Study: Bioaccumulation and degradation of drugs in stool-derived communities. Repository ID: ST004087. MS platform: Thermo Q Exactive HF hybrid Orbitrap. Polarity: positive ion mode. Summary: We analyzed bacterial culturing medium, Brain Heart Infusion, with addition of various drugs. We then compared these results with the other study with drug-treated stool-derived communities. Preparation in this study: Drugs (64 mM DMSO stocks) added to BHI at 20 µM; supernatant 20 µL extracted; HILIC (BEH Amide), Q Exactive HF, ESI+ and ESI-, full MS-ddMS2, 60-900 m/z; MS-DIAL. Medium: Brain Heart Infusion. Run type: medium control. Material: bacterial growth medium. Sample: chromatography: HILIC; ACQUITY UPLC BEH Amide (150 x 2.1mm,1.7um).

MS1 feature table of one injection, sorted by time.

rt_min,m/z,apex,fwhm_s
0.79,103.259,1.9e5,2
0.80,109.029,1.4e6,4
0.80,454.070,1.3e6,3
0.80,411.048,1.2e6,3
0.80,417.038,1.1e6,3
0.80,651.053,7.6e5,3
0.80,289.165,6.3e5,3
0.80,123.097,5.7e5,3
0.80,444.517,3.9e5,2
0.80,459.101,3.8e5,3
0.80,295.165,3.8e5,6
0.80,648.537,3.0e5,2
0.80,143.034,2.9e5,3
0.80,272.048,2.8e5,5
0.80,112.051,2.3e5,4
0.80,77.039,2.2e5,2
0.80,461.102,2.1e5,2
0.81,440.003,1.6e6,3
0.81,197.092,1.2e6,3
0.81,646.021,1.2e6,4
0.81,382.059,7.5e5,4
0.81,178.086,6.5e5,6
0.81,162.055,6.0e5,4
0.81,280.043,5.7e5,4
0.81,189.066,5.1e5,2
0.81,321.017,5.0e5,6
0.81,261.097,4.6e5,4
0.81,126.066,4.4e5,4
0.81,416.079,4.0e5,4
0.81,320.034,3.9e5,5
0.81,442.002,3.9e5,3
0.81,687.049,3.2e5,3
0.81,325.064,3.0e5,2
0.81,274.049,2.9e5,2
0.81,92.050,2.7e5,4
0.81,273.016,2.5e5,5
0.81,253.144,2.4e5,9
0.81,235.108,2.3e5,10
0.81,134.060,1.9e5,2
0.81,422.070,1.8e5,2
